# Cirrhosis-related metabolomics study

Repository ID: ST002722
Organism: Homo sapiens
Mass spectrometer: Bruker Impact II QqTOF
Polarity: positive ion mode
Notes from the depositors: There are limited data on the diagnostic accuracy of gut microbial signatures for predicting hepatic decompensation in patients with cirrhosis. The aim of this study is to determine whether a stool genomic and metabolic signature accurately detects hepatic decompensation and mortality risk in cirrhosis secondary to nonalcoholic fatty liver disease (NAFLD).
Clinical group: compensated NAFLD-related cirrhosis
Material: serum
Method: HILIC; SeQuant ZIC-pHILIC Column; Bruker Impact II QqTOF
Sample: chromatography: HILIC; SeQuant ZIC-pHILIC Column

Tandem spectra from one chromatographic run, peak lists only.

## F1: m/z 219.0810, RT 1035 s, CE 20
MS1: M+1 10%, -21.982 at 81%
219.0807, 99
159.0492, 48
104.9935, 100

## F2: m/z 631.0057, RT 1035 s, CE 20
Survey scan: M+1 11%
597.0125, 9
582.9957, 7
516.0120, 6
515.0076, 31
500.9943, 16
434.0089, 6
433.0054, 46
418.9900, 16
383.0901, 5
351.0007, 13
336.9872, 5
270.0027, 7
268.9977, 100
254.9816, 12
186.9935, 24
104.9924, 21

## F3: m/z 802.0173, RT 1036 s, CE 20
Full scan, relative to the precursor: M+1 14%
761.0176, 24
680.0110, 6
679.0164, 30
598.0181, 7
597.0101, 43
516.0104, 16
515.0071, 100
434.0090, 10
433.0046, 69
351.0029, 15
268.9974, 71
186.9932, 9

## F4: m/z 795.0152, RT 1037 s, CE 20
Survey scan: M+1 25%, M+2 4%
761.0322, 11
747.0046, 14
679.0145, 26
664.9966, 16
598.0146, 9
597.0127, 40
582.9976, 19
516.0121, 17
515.0082, 100
500.9954, 38
433.0051, 87
418.9905, 19
351.0027, 20
268.9992, 85
254.9827, 10
186.9920, 12

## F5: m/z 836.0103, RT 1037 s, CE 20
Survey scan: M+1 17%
829.0081, 16
761.0170, 11
747.0095, 9
679.0176, 33
664.9980, 13
597.0142, 32
582.9955, 12
516.0101, 17
515.0096, 100
500.9948, 30
434.0097, 12
433.0045, 70
418.9897, 13
351.0047, 12
268.9985, 62
186.9947, 9

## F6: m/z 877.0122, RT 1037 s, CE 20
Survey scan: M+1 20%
843.0145, 21
829.0014, 14
761.0163, 21
747.0043, 13
679.0113, 28
665.0025, 15
597.0143, 30
516.0134, 14
515.0095, 100
500.9911, 26
433.0066, 65
268.9981, 52

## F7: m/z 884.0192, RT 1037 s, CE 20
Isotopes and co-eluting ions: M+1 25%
843.0170, 27
761.0164, 25
679.0163, 36
598.0125, 9
597.0121, 38
516.0101, 18
515.0080, 100
433.0044, 63
351.0034, 9
268.9985, 45

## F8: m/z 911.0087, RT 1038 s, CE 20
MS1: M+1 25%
911.0035, 39
829.0075, 17
761.0175, 15
746.9996, 18
679.0185, 27
664.9987, 21
597.0143, 39
582.9980, 27
516.0094, 15
515.0097, 100
500.9932, 38
433.0040, 57
268.9979, 32

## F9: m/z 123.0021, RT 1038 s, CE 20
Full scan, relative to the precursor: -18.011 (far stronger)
81.0315, 100

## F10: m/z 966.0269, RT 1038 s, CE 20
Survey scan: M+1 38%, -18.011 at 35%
925.0238, 30
843.0171, 38
761.0128, 33
679.0145, 52
597.0114, 39
515.0089, 100
433.0053, 55
268.9981, 27

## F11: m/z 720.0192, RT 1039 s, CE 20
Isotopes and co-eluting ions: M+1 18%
680.0179, 3
679.0155, 17
598.0184, 5
597.0127, 25
517.0107, 4
516.0117, 14
515.0074, 100
435.0141, 3
434.0062, 11
433.0054, 93
352.0051, 3
351.0025, 19
270.0024, 8
268.9981, 98
186.9939, 20
104.9927, 8

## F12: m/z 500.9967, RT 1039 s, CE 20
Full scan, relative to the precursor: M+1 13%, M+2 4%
500.9919, 5
434.0067, 3
433.0062, 17
419.9931, 4
418.9891, 35
351.0038, 11
336.9870, 9
270.0017, 5
268.9981, 100
255.9844, 3
254.9820, 43
187.9958, 3
186.9934, 70
172.9774, 13
105.9965, 2
104.9926, 69
90.9767, 5

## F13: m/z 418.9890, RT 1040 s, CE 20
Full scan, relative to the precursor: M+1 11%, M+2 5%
270.0014, 4
268.9981, 40
255.9846, 2
254.9824, 32
187.9979, 3
186.9933, 45
172.9772, 11
105.9959, 3
104.9925, 100
90.9767, 9

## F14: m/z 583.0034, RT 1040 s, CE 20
582.9977, 4
515.0074, 14
501.9963, 5
500.9928, 26
434.0083, 4
433.0055, 35
419.9940, 5
418.9901, 36
351.0029, 5
336.9851, 3
270.0030, 6
268.9987, 100
255.9871, 3
254.9818, 38
186.9932, 31
172.9775, 4
104.9926, 17

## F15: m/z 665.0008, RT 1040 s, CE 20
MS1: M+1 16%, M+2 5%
665.0002, 23
597.0114, 3
582.9966, 10
516.0109, 7
515.0085, 43
501.9988, 8
500.9928, 63
434.0115, 4
433.0060, 41
418.9904, 26
351.0028, 14
336.9862, 7
270.0031, 6
268.9986, 100
254.9824, 25
186.9936, 12
104.9923, 7

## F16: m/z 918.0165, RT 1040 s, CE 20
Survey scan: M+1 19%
843.0206, 26
829.0139, 16
761.0214, 19
746.9963, 10
679.0131, 32
665.0003, 13
597.0121, 36
582.9978, 10
516.0124, 15
515.0074, 100
500.9911, 20
433.0052, 62
418.9924, 9
350.9996, 10
268.9983, 42

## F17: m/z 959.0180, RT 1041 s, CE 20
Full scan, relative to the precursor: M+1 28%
925.0184, 16
911.0066, 16
843.0195, 34
829.0013, 18
761.0181, 21
747.0003, 20
679.0162, 41
665.0045, 15
597.0108, 37
515.0099, 100
500.9942, 19
433.0081, 46
268.9980, 32

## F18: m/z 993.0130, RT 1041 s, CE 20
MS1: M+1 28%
993.0099, 63
843.0238, 22
829.0092, 39
761.0240, 19
746.9968, 18
679.0161, 34
664.9988, 46
597.0104, 32
583.0009, 20
516.0107, 21
515.0111, 100
500.9936, 27
433.0053, 39
268.9991, 25

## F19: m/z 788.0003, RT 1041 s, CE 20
761.0210, 18
679.0197, 22
597.0102, 42
582.9935, 12
516.0145, 14
515.0086, 90
500.9934, 21
433.0047, 100
418.9908, 15
351.0052, 22
268.9992, 98
186.9930, 20

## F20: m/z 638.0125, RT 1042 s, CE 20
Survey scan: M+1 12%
598.0156, 3
597.0123, 14
516.0101, 7
515.0086, 55
434.0101, 8
433.0057, 61
351.0030, 11
270.0012, 8
268.9986, 100
186.9935, 27
104.9925, 16

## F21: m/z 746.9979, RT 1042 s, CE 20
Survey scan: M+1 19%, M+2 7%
747.0021, 30
679.0106, 8
666.0021, 5
665.0018, 20
598.0172, 6
597.0104, 26
583.9974, 9
582.9968, 53
516.0098, 9
515.0091, 54
500.9915, 49
434.0104, 8
433.0052, 77
419.9942, 5
418.9896, 37
351.0025, 16
336.9853, 5
270.0023, 6
268.9982, 100
254.9824, 20
186.9927, 8
104.9925, 5

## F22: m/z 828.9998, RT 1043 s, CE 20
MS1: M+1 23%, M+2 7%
829.0032, 64
747.0016, 14
679.0144, 19
666.0013, 10
664.9966, 32
597.0135, 16
583.0017, 14
516.0146, 19
515.0079, 100
501.9991, 8
500.9925, 64
434.0091, 8
433.0045, 75
418.9886, 33
351.0033, 13
268.9987, 41

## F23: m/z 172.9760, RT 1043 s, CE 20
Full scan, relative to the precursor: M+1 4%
116.0692, 22
104.9923, 100
90.9769, 90
70.0650, 56

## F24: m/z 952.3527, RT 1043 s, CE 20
843.0127, 39
761.0188, 27
679.0180, 41
597.0114, 40
582.9961, 20
515.0091, 100
433.0063, 72
268.9987, 45

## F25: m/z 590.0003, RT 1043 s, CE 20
582.9919, 5
516.0115, 5
515.0077, 33
501.9956, 2
500.9925, 17
434.0069, 4
433.0060, 44
419.9962, 2
418.9882, 14
351.0018, 12
336.9874, 4
270.0015, 7
268.9982, 100
254.9814, 13
186.9927, 33
172.9777, 2
104.9924, 25

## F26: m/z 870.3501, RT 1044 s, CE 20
843.0143, 15
761.0174, 15
679.0190, 24
665.0000, 15
597.0080, 31
582.9973, 12
516.0102, 16
515.0076, 100
500.9921, 25
433.0037, 67
268.9969, 54

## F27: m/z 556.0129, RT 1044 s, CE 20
516.0131, 4
515.0079, 31
434.0084, 5
433.0055, 43
351.0020, 8
270.0017, 6
268.9984, 100
187.9974, 2
186.9934, 47
104.9926, 39

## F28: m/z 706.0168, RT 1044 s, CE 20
679.0150, 10
597.0091, 12
516.0110, 10
515.0083, 62
500.9913, 16
434.0115, 10
433.0049, 57
418.9904, 17
351.0008, 16
270.0005, 11
268.9971, 100
254.9816, 14
186.9920, 20
104.9927, 12

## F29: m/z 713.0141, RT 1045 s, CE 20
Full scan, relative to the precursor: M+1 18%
679.0144, 10
664.9971, 6
598.0188, 4
597.0118, 14
582.9949, 13
516.0114, 9
515.0068, 63
501.9982, 4
500.9930, 25
434.0095, 12
433.0036, 67
418.9897, 15
351.0027, 16
336.9850, 4
270.0005, 6
268.9975, 100
254.9820, 11
186.9930, 20
104.9929, 8

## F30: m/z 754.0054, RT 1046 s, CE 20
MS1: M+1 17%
747.0056, 6
679.0146, 19
664.9971, 12
598.0145, 4
597.0096, 24
582.9951, 13
517.0168, 4
516.0109, 14
515.0085, 100
501.9918, 5
500.9923, 31
434.0060, 8
433.0042, 86
418.9901, 16
351.0038, 14
270.0008, 6
268.9974, 87
254.9822, 13
186.9930, 18
104.9920, 7

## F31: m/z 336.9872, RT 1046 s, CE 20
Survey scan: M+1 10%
268.9992, 7
254.9822, 13
186.9935, 34
172.9778, 9
104.9926, 100
90.9767, 11

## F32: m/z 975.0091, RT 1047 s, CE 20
843.0197, 33
679.0175, 46
597.0112, 42
516.0143, 22
515.0086, 100
433.0064, 72
268.9967, 45

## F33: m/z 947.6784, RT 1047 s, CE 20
925.0209, 17
843.0234, 24
761.0197, 24
679.0152, 38
597.0112, 36
516.0134, 16
515.0065, 100
500.9939, 19
433.0078, 48
268.9983, 34

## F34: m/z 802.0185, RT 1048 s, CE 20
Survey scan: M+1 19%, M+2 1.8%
762.0220, 4
761.0153, 17
680.0208, 4
679.0162, 26
598.0161, 7
597.0121, 37
517.0103, 4
516.0118, 13
515.0076, 100
434.0080, 10
433.0056, 71
351.0028, 13
270.0023, 4
268.9978, 63
186.9934, 8
104.9922, 3

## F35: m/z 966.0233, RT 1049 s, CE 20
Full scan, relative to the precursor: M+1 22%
966.0312, 7
926.0193, 10
925.0175, 22
844.0177, 8
843.0148, 37
762.0250, 8
761.0185, 30
680.0180, 7
679.0135, 39
597.0134, 43
516.0153, 13
515.0091, 100
433.0055, 46
351.0027, 6
268.9984, 24

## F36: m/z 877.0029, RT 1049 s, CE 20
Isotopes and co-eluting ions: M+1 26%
843.0233, 16
829.0039, 17
761.0232, 22
747.0060, 16
679.0199, 35
664.9984, 16
597.0108, 42
582.9947, 12
516.0108, 16
515.0087, 100
500.9905, 25
434.0059, 8
433.0061, 69
418.9909, 13
351.0030, 18
268.9989, 40

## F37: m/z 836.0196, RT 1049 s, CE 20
829.0120, 8
761.0201, 16
747.0027, 9
679.0158, 32
664.9992, 15
598.0123, 6
597.0133, 30
582.9977, 11
516.0119, 13
515.0071, 100
500.9916, 21
434.0105, 8
433.0055, 72
418.9913, 13
351.0012, 12
268.9985, 58
254.9809, 5
186.9925, 5
104.9924, 7

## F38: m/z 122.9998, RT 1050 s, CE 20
81.0309, 100

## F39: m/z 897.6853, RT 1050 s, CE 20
843.0246, 20
761.0169, 22
679.0161, 30
597.0112, 28
516.0081, 14
515.0085, 100
433.0049, 52
268.9987, 48

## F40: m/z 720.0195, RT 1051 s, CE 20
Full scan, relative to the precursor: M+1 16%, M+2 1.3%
680.0204, 6
679.0156, 21
598.0126, 6
597.0111, 36
517.0127, 3
516.0123, 15
515.0080, 100
434.0081, 8
433.0054, 77
351.0021, 14
270.0023, 5
268.9978, 79
186.9932, 19
104.9923, 9

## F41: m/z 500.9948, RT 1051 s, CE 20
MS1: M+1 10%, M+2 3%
500.9922, 6
434.0053, 3
433.0043, 22
419.9919, 3
418.9893, 28
351.0035, 10
336.9873, 7
270.0007, 6
268.9985, 100
255.9863, 3
254.9821, 44
187.9976, 3
186.9932, 74
172.9774, 9
104.9927, 59
90.9770, 4

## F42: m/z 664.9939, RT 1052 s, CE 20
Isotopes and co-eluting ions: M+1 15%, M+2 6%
665.0005, 25
597.0127, 4
582.9962, 12
516.0123, 9
515.0089, 43
501.9965, 7
500.9925, 67
434.0097, 6
433.0056, 44
418.9899, 27
351.0038, 14
336.9852, 5
270.0013, 7
268.9983, 100
254.9831, 20
186.9932, 14
104.9923, 9

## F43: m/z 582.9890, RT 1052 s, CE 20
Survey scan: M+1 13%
582.9954, 5
515.0055, 13
501.9964, 3
500.9913, 31
434.0091, 3
433.0052, 36
419.9940, 3
418.9893, 34
351.0013, 6
336.9850, 2
270.0017, 9
268.9980, 100
255.9885, 2
254.9821, 34
187.9971, 3
186.9928, 41
172.9761, 4
104.9925, 20

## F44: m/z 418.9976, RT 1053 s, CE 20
270.0027, 3
268.9980, 41
254.9828, 29
187.9965, 2
186.9931, 47
172.9780, 9
104.9926, 100
90.9768, 8

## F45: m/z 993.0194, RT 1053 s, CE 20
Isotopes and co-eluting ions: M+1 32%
993.0052, 100
843.0153, 26
829.0052, 54
761.0151, 22
747.0053, 43
679.0167, 57
665.0004, 74
597.0109, 36
515.0090, 90
500.9917, 44
433.0055, 45

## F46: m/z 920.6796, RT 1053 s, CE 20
844.0221, 6
843.0179, 28
829.0025, 6
762.0276, 5
761.0153, 30
747.0057, 4
680.0211, 5
679.0145, 44
664.9945, 5
598.0130, 8
597.0120, 41
516.0108, 9
515.0090, 100
500.9935, 6
434.0083, 6
433.0050, 56
351.0011, 5
268.9987, 24
186.9921, 3

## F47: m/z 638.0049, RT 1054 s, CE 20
598.0159, 3
597.0100, 15
516.0110, 7
515.0073, 53
434.0078, 6
433.0045, 61
351.0014, 13
271.0023, 2
270.0018, 8
268.9978, 100
186.9929, 28
104.9926, 19

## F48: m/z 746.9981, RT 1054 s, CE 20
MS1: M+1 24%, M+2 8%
747.0013, 33
679.0103, 8
664.9949, 20
597.0129, 30
583.9973, 8
582.9945, 48
516.0131, 9
515.0092, 62
501.9976, 6
500.9927, 42
434.0091, 10
433.0062, 94
419.9943, 6
418.9893, 45
351.0037, 18
269.9996, 8
268.9984, 100
254.9819, 21
186.9939, 11
104.9919, 6

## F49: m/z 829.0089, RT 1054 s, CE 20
829.0037, 60
746.9993, 15
679.0160, 19
666.0026, 10
665.0012, 30
597.0113, 14
582.9957, 14
516.0119, 13
515.0069, 100
501.9953, 10
500.9914, 64
434.0076, 11
433.0055, 68
418.9911, 37
351.0022, 16
268.9977, 36

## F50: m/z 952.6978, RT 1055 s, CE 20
925.0226, 13
843.0171, 23
761.0126, 19
679.0161, 40
597.0104, 33
515.0076, 100
433.0052, 53
351.0042, 13
268.9969, 34

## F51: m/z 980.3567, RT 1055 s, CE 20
843.0120, 39
761.0193, 23
679.0147, 46
597.0153, 36
515.0096, 100
433.0080, 55
268.9985, 24

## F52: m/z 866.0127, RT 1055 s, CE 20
843.0161, 19
761.0126, 15
679.0128, 31
665.0024, 10
597.0125, 33
582.9991, 10
516.0089, 19
515.0093, 100
500.9944, 23
434.0107, 10
433.0058, 72
418.9923, 9
351.0009, 12
268.9991, 60
186.9932, 16

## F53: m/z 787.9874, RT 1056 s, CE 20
761.0247, 11
747.0012, 8
679.0133, 24
597.0109, 34
516.0147, 17
515.0091, 100
500.9926, 17
434.0117, 9
433.0056, 70
418.9872, 8
351.0009, 15
268.9976, 70
186.9932, 17

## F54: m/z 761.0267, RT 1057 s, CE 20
761.0163, 34
680.0187, 5
679.0164, 24
599.0158, 2
598.0174, 10
597.0120, 66
517.0130, 4
516.0117, 13
515.0084, 85
435.0105, 3
434.0086, 11
433.0052, 100
351.0027, 15
270.0023, 6
268.9983, 80
186.9936, 9
104.9925, 4

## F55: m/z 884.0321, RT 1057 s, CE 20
844.0189, 7
843.0190, 25
762.0249, 8
761.0192, 27
680.0235, 8
679.0154, 37
598.0135, 8
597.0125, 46
517.0132, 6
516.0105, 15
515.0092, 100
434.0075, 8
433.0058, 71
351.0042, 11
268.9984, 33

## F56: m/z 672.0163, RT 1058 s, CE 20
664.9963, 8
597.0139, 11
582.9993, 7
517.0121, 3
516.0132, 8
515.0083, 57
501.9962, 5
500.9921, 21
434.0091, 11
433.0064, 64
418.9879, 16
351.0035, 16
270.0021, 6
268.9986, 100
254.9816, 13
186.9939, 22
104.9928, 14

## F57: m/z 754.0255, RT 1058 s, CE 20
747.0029, 5
679.0168, 22
665.0012, 9
598.0156, 5
597.0123, 22
582.9939, 11
516.0132, 12
515.0092, 100
500.9955, 29
434.0075, 9
433.0055, 90
418.9898, 16
351.0033, 17
270.0015, 7
268.9986, 91
254.9823, 9
186.9928, 13
104.9925, 11

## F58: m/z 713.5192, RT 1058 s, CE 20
679.0143, 9
665.0021, 11
597.0137, 20
582.9946, 10
516.0095, 10
515.0084, 68
501.9933, 4
500.9943, 32
435.0125, 5
434.0063, 11
433.0054, 77
418.9886, 21
351.0015, 16
270.0036, 8
268.9985, 100
254.9814, 12
186.9931, 21
104.9924, 16

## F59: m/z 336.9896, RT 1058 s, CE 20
268.9987, 9
254.9825, 13
186.9935, 32
172.9782, 12
104.9927, 100
90.9770, 12

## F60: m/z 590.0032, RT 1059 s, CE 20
582.9926, 4
516.0128, 4
515.0090, 29
501.9985, 3
500.9936, 18
434.0084, 5
433.0053, 39
418.9895, 14
351.0023, 11
271.0020, 2
269.9999, 8
268.9980, 100
254.9828, 18
186.9932, 34
172.9778, 3
104.9926, 28

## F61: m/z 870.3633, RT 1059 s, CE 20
843.0206, 21
761.0139, 17
679.0156, 37
597.0099, 40
516.0189, 14
515.0075, 100
500.9896, 21
433.0042, 57
351.0027, 16
268.9982, 45

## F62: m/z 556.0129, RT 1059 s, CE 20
516.0119, 4
515.0070, 35
434.0088, 5
433.0045, 40
351.0028, 10
270.0012, 8
268.9978, 100
187.9968, 2
186.9932, 48
104.9924, 39

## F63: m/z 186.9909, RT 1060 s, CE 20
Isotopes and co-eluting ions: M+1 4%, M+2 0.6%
105.9958, 2
104.9925, 100
